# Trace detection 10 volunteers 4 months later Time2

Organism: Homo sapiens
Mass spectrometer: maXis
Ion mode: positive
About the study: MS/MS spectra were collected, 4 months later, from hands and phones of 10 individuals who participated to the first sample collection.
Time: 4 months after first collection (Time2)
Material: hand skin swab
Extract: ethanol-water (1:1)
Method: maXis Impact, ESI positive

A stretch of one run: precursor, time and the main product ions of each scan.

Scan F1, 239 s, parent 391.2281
> 33 %: m/z 245.1365, 262.1191, 271.1966, 373.2209
8–33 %: m/z 83.0845, 129.0906, 137.0699, 143.1047, 157.0852, 171.0982, 213.1121, 217.1441, 227.1271, 231.1192, 293.2219, 336.2603, 355.2100, 356.2179, 374.0181, 374.2220, 388.0656, 389.1931

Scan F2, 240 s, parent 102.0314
> 33 %: m/z 88.0215
8–33 %: m/z 79.0173, 80.0166, 84.0087, 91.0234, 97.0277
≤ 8 %: m/z 88.0699

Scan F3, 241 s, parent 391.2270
> 33 %: m/z 169.1852, 203.1266, 213.1156, 217.1432, 227.1264, 245.1313, 355.2062, 373.2221, 376.1537, 389.1988
8–33 %: m/z 153.0894, 153.1115, 205.0534, 240.7962, 246.1423, 247.1815, 249.1221, 348.2732, 350.2035, 367.1755, 374.2197, 383.6949

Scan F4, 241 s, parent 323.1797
> 33 %: m/z 130.0756, 173.0565, 196.9695, 205.0819, 211.1340, 218.9761, 223.0978, 243.1584, 246.0938, 247.1658, 265.1087, 265.1313, 269.2238, 271.1506, 274.1346, 287.9263, 289.1907, 304.1215, 305.1781, 313.1350, 313.6600, 321.1592

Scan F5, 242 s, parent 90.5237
> 33 %: m/z 79.0161, 88.0216
8–33 %: m/z 78.9290, 79.0316, 81.9671
≤ 8 %: m/z 87.9951

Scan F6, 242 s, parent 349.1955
> 33 %: m/z 349.1972
8–33 %: m/z 92.9335, 123.0485, 131.0580, 131.0830, 163.1113, 189.0809, 191.0042, 205.1245, 219.1644, 225.0938, 303.7188, 327.1898, 329.2450, 331.1897, 332.1186, 332.1512, 333.1713, 333.1975, 340.0909, 347.1728, 347.1946

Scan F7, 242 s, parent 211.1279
> 33 %: m/z 211.1302
8–33 %: m/z 99.0458, 122.0718, 126.0575, 127.0001, 135.1184, 141.0999, 149.0576, 153.0966, 157.0945, 164.0752, 165.0531, 165.0863, 167.0690, 169.0453, 169.0893, 178.0614, 183.0865, 192.1032, 193.1142, 194.1112, 201.0883

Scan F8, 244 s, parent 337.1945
> 33 %: m/z 290.1336, 337.1968
8–33 %: m/z 141.1189, 175.0757, 179.1022, 182.1185, 186.0284, 191.1337, 196.1268, 197.0589, 199.0672, 226.0325, 239.1375, 241.0866, 241.1175, 249.0939, 270.1324, 291.1570, 303.0327, 314.6724, 318.2199, 319.1879

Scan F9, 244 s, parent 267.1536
> 33 %: m/z 164.9842, 171.1219, 234.0893, 248.0834, 267.1564
8–33 %: m/z 83.0827, 95.0891, 109.0995, 127.0360, 133.1006, 137.1329, 161.0910, 164.9458, 189.1577, 193.0148, 202.0718, 213.1283, 222.0764, 229.1190, 236.1033, 237.0707, 251.2312

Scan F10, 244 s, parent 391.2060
> 33 %: m/z 391.2081
8–33 %: m/z 145.1068, 163.0739, 177.0617, 180.0749, 191.0896, 203.1285, 205.0790, 205.1218, 211.0472, 217.1187, 229.0798, 230.1263, 236.0208, 237.1166, 272.0854, 274.2103, 311.1834, 371.1908, 375.1430, 389.1944, 389.3607

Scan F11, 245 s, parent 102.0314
> 33 %: m/z 79.0166, 88.0217
8–33 %: m/z 97.0261
≤ 8 %: m/z 84.9581, 88.8748, 89.0870, 91.0211, 96.9202, 100.0311

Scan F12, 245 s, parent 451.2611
> 33 %: m/z 451.2664
8–33 %: m/z 97.0652, 119.0844, 121.1040, 139.0465, 155.1004, 173.0591, 183.1082, 210.1201, 221.1075, 222.1162, 223.1334, 251.1214, 261.1055, 314.1641, 335.1854, 336.1871, 415.2974, 431.2669, 433.2638, 436.2980, 449.2542

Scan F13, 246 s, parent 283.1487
> 33 %: m/z 283.1513
8–33 %: m/z 97.0670, 99.0833, 125.0989, 139.1102, 166.0824, 181.0534, 187.1127, 249.1531, 250.0933, 251.0920, 266.2176
≤ 8 %: m/z 136.1160, 137.0674, 172.0758, 179.0345, 186.1149, 187.0310, 221.1930, 234.1375, 242.0141, 266.1948

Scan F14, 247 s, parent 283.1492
> 33 %: m/z 283.1518
8–33 %: m/z 83.0480, 100.1181, 105.0341, 149.0503, 155.9463, 161.1335, 169.1174, 185.1297, 203.0570, 203.1405, 209.9869, 213.0958, 221.1499, 229.1635, 235.0579, 245.0919, 245.1573, 249.1483, 264.1269, 267.1859, 268.1432

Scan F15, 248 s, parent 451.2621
> 33 %: m/z 449.2220, 449.2580, 449.2629, 451.2635
8–33 %: m/z 95.0481, 172.0965, 175.1042, 209.0774, 236.0721, 242.1749, 243.0181, 245.1422, 251.1278, 335.1847, 360.9997, 372.0837, 389.1750, 405.2116, 407.2323, 417.0707, 429.2420, 431.2680

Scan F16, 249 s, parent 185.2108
> 33 %: m/z 185.2129
≤ 8 %: m/z 101.9487, 125.0939, 125.9866, 126.0060, 127.0941, 133.9283, 139.1138, 142.1638, 143.9619, 145.9854, 146.0238, 155.0591, 158.9683, 159.9736, 161.0604, 161.9652, 163.0620, 163.1116, 163.9629, 164.0687, 167.0122

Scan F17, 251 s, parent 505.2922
> 33 %: m/z 505.2972
8–33 %: m/z 95.0879, 144.0775, 158.0387, 174.0709, 177.1143, 179.0692, 179.1144, 221.0983, 227.1257, 232.1303, 245.1359, 261.1107, 265.1341, 266.1719, 287.1024, 373.1866, 403.8261, 447.2919, 457.1869, 476.6665, 488.3344

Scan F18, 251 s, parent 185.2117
> 33 %: m/z 185.2132
≤ 8 %: m/z 101.9627, 116.9696, 120.0309, 123.0787, 125.9846, 140.9957, 143.9557, 143.9939, 150.0240, 152.0615, 153.0054, 155.0729, 160.7953, 160.9973, 163.9613, 164.0649, 167.0225, 170.1821, 171.2043, 173.0798, 179.9785

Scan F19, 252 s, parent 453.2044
> 33 %: m/z 451.2708, 453.2101
8–33 %: m/z 157.1044
≤ 8 %: m/z 117.0557, 125.0615, 139.0504, 156.0733, 163.0722, 171.1216, 219.1406, 246.0590, 265.1017, 293.1670, 307.1725, 336.1856, 370.1288, 421.2231, 431.2115, 436.1727, 442.2540, 444.2401, 450.6856

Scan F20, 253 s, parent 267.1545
> 33 %: m/z 267.1573
8–33 %: m/z 96.0502, 111.0790, 111.1315, 128.0519, 134.0621, 141.9760, 165.0557, 165.0863, 167.0690, 200.0258, 205.1331, 221.1548, 222.9966, 224.1036, 225.1057, 226.1132, 233.1573, 243.1148, 248.1617, 249.1831, 254.9864

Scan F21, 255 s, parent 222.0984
> 33 %: m/z 116.0482, 121.9488, 130.9965, 143.0523, 153.0179, 163.1182, 167.0716, 177.0881, 179.0321, 179.9440, 180.1230, 181.0510, 183.0771, 189.0840, 191.0800, 195.0274, 200.0821, 203.0178, 203.1398, 212.0778, 217.0694, 222.1020

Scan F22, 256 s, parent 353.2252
> 33 %: m/z 351.2116, 353.2261
8–33 %: m/z 120.0832, 121.0952, 129.0922, 161.0302, 181.0840, 183.0487, 210.1257, 239.2110, 243.1053, 243.1611, 266.1885, 295.1469, 304.1871, 318.1946, 323.1735, 324.1510, 328.1659, 336.6603, 343.1881, 351.7093

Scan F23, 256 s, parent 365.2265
> 33 %: m/z 365.2291
8–33 %: m/z 89.0550, 95.0812, 136.0859, 139.0786, 160.0769, 167.0745, 167.1126, 198.9659, 225.0429, 243.1022, 255.1197, 265.0921, 265.1537, 269.1255, 288.1556, 307.0540, 321.2001, 331.2032, 339.0198, 363.1733, 363.2175

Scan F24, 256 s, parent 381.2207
> 33 %: m/z 121.0396, 168.0710, 228.1076, 265.1431, 363.2225, 379.2137, 379.2411, 381.2225
8–33 %: m/z 102.0553, 169.1228, 189.1219, 202.1197, 234.1834, 239.2110, 267.1570, 319.1966, 334.2217, 335.1939, 339.1701, 339.6907, 365.2234, 370.1289

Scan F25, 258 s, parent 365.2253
> 33 %: m/z 365.2294
8–33 %: m/z 99.0378, 117.0729, 125.0561, 136.0324, 151.1376, 152.0762, 185.1116, 191.1196, 193.0725, 221.0894, 247.0965, 275.2006, 287.0787, 315.2228, 319.1793, 323.0816, 333.1454, 334.2470, 335.0954, 363.1726, 363.2145

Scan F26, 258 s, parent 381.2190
> 33 %: m/z 121.0404, 123.0809, 137.1303, 190.0755, 221.0835, 236.0754, 237.1224, 245.1357, 251.1173, 267.1634, 323.1819, 379.2131
8–33 %: m/z 163.0645, 214.0704, 264.1725, 303.1673, 311.1127, 332.2089, 338.1810, 338.3420, 363.2459, 379.1675

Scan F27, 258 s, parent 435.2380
> 33 %: m/z 395.1097, 433.2139, 433.2524
8–33 %: m/z 123.0036, 183.0598, 227.0626, 250.1720, 273.1365, 319.1182, 319.1751, 326.1534, 331.1795, 340.6670, 349.2389, 365.2059, 379.2124, 393.1353, 401.6972, 411.1378, 413.2754, 417.2705, 427.1955

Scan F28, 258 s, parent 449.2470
> 33 %: m/z 447.2318, 449.2492
8–33 %: m/z 119.0820, 166.0901, 175.0570, 177.1101, 251.1215, 277.0945, 285.0052, 333.1709, 347.2074, 357.1458, 371.2361, 375.0884, 417.7217, 423.1697, 427.1750, 431.2818, 433.2469, 441.1915, 447.1911, 447.2513

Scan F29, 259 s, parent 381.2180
> 33 %: m/z 123.0391, 175.0704, 265.1469, 305.0767, 379.2163, 379.2474, 381.2228
8–33 %: m/z 99.0419, 145.0613, 165.1120, 181.0162, 198.1500, 235.1684, 254.1006, 277.1380, 281.1215, 285.0628, 292.1732, 331.2198, 339.1888, 351.2172, 365.1668

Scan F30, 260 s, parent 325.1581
> 33 %: m/z 325.1598
8–33 %: m/z 105.0650, 107.0840, 121.1128, 123.1120, 145.0924, 163.1139, 167.1230, 175.1178, 189.1111, 209.1230, 235.2233, 239.1712, 247.1250, 257.0755, 265.1246, 270.1453, 280.0879, 285.2745, 303.1330, 306.1232, 323.1215

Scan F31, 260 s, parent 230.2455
> 33 %: m/z 230.2484
8–33 %: m/z 149.1291, 173.0538, 213.1452
≤ 8 %: m/z 97.0651, 103.0066, 121.0975, 125.1297, 130.0529, 134.9924, 143.9989, 160.0519, 165.0634, 171.1687, 179.0774, 184.1221, 186.0771, 188.9797, 196.0738, 208.0538, 213.0440, 222.1089

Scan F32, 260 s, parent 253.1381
> 33 %: m/z 253.1385
8–33 %: m/z 93.0679, 95.0852, 99.0419, 105.0711, 125.0963, 125.9816, 126.0978, 149.0191, 151.1158, 151.9782, 153.0253, 167.0664, 202.0915, 209.1165, 229.0526, 237.1257, 242.1383
≤ 8 %: m/z 187.1592, 217.1684, 222.1949, 250.2416

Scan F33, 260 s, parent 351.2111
> 33 %: m/z 236.1014, 305.1252, 349.1897, 351.2152
8–33 %: m/z 123.0788, 127.0741, 135.1196, 147.0721, 151.0057, 163.1105, 229.1279, 231.1629, 238.0798, 239.1238, 245.1049, 266.1335, 284.1864, 287.1196, 317.2193, 330.1593, 332.2130, 334.2293

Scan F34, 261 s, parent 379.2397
> 33 %: m/z 74.9817, 82.0681, 119.0909, 121.0996, 125.0941, 141.0526, 153.0868, 163.0698, 189.0700, 251.1270, 251.2469, 252.0583, 264.1114, 267.1182, 279.2226, 282.3087, 298.1465, 361.1970, 369.6890, 377.2309, 377.2621, 379.2407

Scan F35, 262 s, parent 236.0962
> 33 %: m/z 86.0974, 105.0323, 107.0799, 113.0977, 121.0339, 125.0969, 130.8484, 136.0837, 143.1046, 163.1054, 175.0046, 175.1547, 189.1103, 199.1257, 209.0470, 210.0508, 217.0394, 217.1425, 223.1245, 227.0607, 228.0567, 228.0897

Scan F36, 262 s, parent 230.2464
> 33 %: m/z 230.2474
8–33 %: m/z 112.0882, 149.1357, 153.0868, 158.9660, 174.0974, 177.1304, 185.0279, 185.0794, 188.1257, 189.0262, 201.0912, 202.1142, 206.0462, 213.1423, 216.1343, 217.0980, 219.1297, 228.0777
≤ 8 %: m/z 165.9595, 167.1436, 185.1471

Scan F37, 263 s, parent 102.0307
> 33 %: m/z 79.0161, 88.0225
8–33 %: m/z 97.0282, 98.0029, 100.0308
≤ 8 %: m/z 84.9608, 91.0264, 91.0971, 92.9336, 97.0516, 100.0010, 102.0334

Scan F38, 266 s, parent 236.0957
> 33 %: m/z 125.0976, 236.0963
8–33 %: m/z 83.0863, 97.0993, 99.0795, 101.0584, 130.9987, 135.0778, 149.0870, 151.0497, 171.0358, 178.0719, 178.1250, 183.0272, 185.1036, 203.1396, 205.0930, 209.0460, 223.0589, 227.0610, 229.9992, 231.1143

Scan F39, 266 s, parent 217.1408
> 33 %: m/z 217.1420
8–33 %: m/z 99.0418, 101.0965, 107.0855, 125.0941, 129.0877, 133.9260, 135.0825, 141.1305, 151.9487, 164.0828, 171.0983, 171.1399, 181.1312, 184.0707, 186.0801, 187.0284, 187.0965, 194.0945, 199.1602, 199.1849, 206.1232

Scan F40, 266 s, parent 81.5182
> 33 %: m/z 79.0162
≤ 8 %: m/z 79.0457

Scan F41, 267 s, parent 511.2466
> 33 %: m/z 511.2520
8–33 %: m/z 211.0965, 226.0894, 233.0757, 250.1756, 254.1324, 267.1262, 267.9843, 283.1218, 283.1593, 323.1412, 364.1462, 409.4818, 420.2156, 432.6601, 475.2650, 502.8006, 508.2464, 509.2468, 509.2804, 509.3125, 509.3536

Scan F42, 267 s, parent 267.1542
> 33 %: m/z 249.1445, 267.1565
8–33 %: m/z 90.9736, 120.0485, 125.1342, 126.0956, 127.0540, 135.0780, 139.1141, 149.0969, 159.1217, 182.1024, 188.9169, 199.0335, 208.9621, 215.1729, 221.1136, 228.1049, 235.1258, 246.1344, 249.1955, 250.1688

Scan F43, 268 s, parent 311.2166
> 33 %: m/z 85.0591, 95.0842, 99.0756, 107.0820, 109.1011, 119.0910, 127.1123, 133.1098, 135.0815, 139.1154, 141.1165, 147.0746, 166.1032, 171.0308, 194.1252, 272.0757, 275.2000, 281.1183, 281.1416, 290.1595, 291.1265, 294.1864

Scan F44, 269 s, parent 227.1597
> 33 %: m/z 95.0848, 193.1587, 227.1613
8–33 %: m/z 97.0997, 111.0793, 113.0915, 119.0781, 127.1080, 136.8489, 145.9546, 165.1199, 171.0883, 175.1434, 184.9862, 185.0824, 193.1219, 194.0589, 194.0967, 203.1117, 206.1123, 217.0926, 225.1122

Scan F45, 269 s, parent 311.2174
> 33 %: m/z 109.1041, 165.0995, 177.0169, 223.0684, 224.0057, 226.1107, 240.9046, 241.1302, 247.2068, 274.2041, 275.2113, 276.2036, 283.1511, 284.1936, 290.0785, 292.1567, 292.1941, 293.1747, 293.2065, 299.6783, 309.0774, 309.2314

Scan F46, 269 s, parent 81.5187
> 33 %: m/z 79.0163
8–33 %: m/z 79.3683

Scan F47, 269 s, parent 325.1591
> 33 %: m/z 97.0987, 145.0998, 177.1308, 289.1830, 293.1236, 323.1830, 325.1588
8–33 %: m/z 96.0874, 112.0463, 119.0846, 121.0407, 153.0551, 185.1285, 192.9459, 209.1119, 227.1593, 238.1110, 280.2617, 291.1914, 292.1193, 293.1509, 307.6969

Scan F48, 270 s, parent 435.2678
> 33 %: m/z 435.2706
8–33 %: m/z 125.0925, 227.1274, 245.1375, 302.9944, 309.1657, 398.2825, 415.2372, 416.2280, 433.2537
≤ 8 %: m/z 91.0560, 134.0736, 177.0987, 188.0861, 229.1400, 239.1189, 244.9087, 333.1241, 347.1374, 351.1724, 416.2696, 433.1845

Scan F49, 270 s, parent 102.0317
> 33 %: m/z 79.0157, 88.0220, 91.0253, 97.0265
8–33 %: m/z 83.9576, 84.9581, 90.9564, 94.0420, 94.0555, 100.0288
≤ 8 %: m/z 91.9004

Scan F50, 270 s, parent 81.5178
> 33 %: m/z 79.1095, 79.1360

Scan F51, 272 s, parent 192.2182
> 33 %: m/z 192.2216
8–33 %: m/z 95.0540, 105.0669, 109.1014, 117.0924, 128.0181, 133.0660, 147.1130, 152.9439, 161.0514, 165.0607, 170.1934, 170.9629, 175.1124, 176.1490, 181.0321, 184.2003

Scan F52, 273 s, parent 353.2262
> 33 %: m/z 351.2154, 353.2293
8–33 %: m/z 93.0699, 107.0923, 160.0696, 195.1498, 208.1630, 214.1028, 249.1442, 259.0771, 284.1396, 307.1556, 310.1557, 311.1414, 318.2625, 319.2310, 325.1771, 333.2224, 335.2782, 343.0854, 344.7093, 346.2482

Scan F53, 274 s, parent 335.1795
> 33 %: m/z 335.1815
8–33 %: m/z 147.1108, 164.1034, 177.1200, 201.0998, 203.0832, 206.1521, 211.0936, 236.1187, 237.0861, 272.0888, 275.1901, 292.2312, 310.1066, 317.1174, 317.1912, 319.2191, 324.2089, 328.0727, 331.0498, 333.1716, 333.2007

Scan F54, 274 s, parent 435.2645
> 33 %: m/z 435.2697
8–33 %: m/z 102.0715, 107.0862, 111.0456, 138.0527, 165.1402, 229.1311, 298.2052, 328.1123, 341.9693, 342.2602, 373.2160, 379.3101, 397.1238, 411.7725, 415.2329, 416.2385, 417.2576, 432.6849, 433.2499
≤ 8 %: m/z 152.0741, 167.0691

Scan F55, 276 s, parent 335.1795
> 33 %: m/z 211.1019, 335.1818
8–33 %: m/z 125.0584, 159.1039, 166.0594, 195.0967, 200.0847, 210.0161, 235.1224, 238.1564, 255.0975, 261.7103, 273.0972, 276.9986, 285.1432, 291.1873, 296.1154, 302.1841, 304.1732, 316.1530, 316.2132, 327.1356

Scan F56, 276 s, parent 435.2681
> 33 %: m/z 435.2719
8–33 %: m/z 133.0833, 163.1129, 189.0972, 195.1328, 205.1044, 221.1221, 232.2686, 245.1526, 259.1569, 293.1535, 313.1804, 319.1885, 335.0883, 346.1033, 364.1305, 370.2094, 403.2266, 417.1955, 417.2561, 433.2166, 433.2517

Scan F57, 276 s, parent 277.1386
> 33 %: m/z 107.0469, 109.0661, 153.0202, 171.0019, 200.1326, 208.0938, 214.1666, 237.9507, 238.1746, 256.1380, 266.0846, 277.1398
8–33 %: m/z 97.0926, 169.0814, 185.0901, 202.9836, 221.1132, 227.0748, 241.1017, 248.0048, 267.1473, 273.0347

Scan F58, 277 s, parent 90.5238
> 33 %: m/z 79.0156, 88.0217
8–33 %: m/z 78.9271
≤ 8 %: m/z 79.9150

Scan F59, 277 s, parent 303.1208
> 33 %: m/z 148.9868
8–33 %: m/z 109.0618, 117.0707, 150.9817, 163.1077, 167.0018, 189.0040, 212.1730, 220.0578, 220.1405, 226.2114, 238.2054, 257.2314, 263.1415, 267.1959, 272.0882, 274.1702, 277.1740, 281.1577, 285.2001, 285.2236, 290.1690

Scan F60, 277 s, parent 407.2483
> 33 %: m/z 139.0489, 407.2498
8–33 %: m/z 81.0685, 97.1043, 107.0839, 111.0474, 123.1140, 125.0939, 154.0534, 158.1062, 229.1938, 257.1325, 276.0584, 291.0885, 322.1115, 337.0995, 359.1872, 362.2148, 365.1465, 367.0909, 405.2168, 405.2658
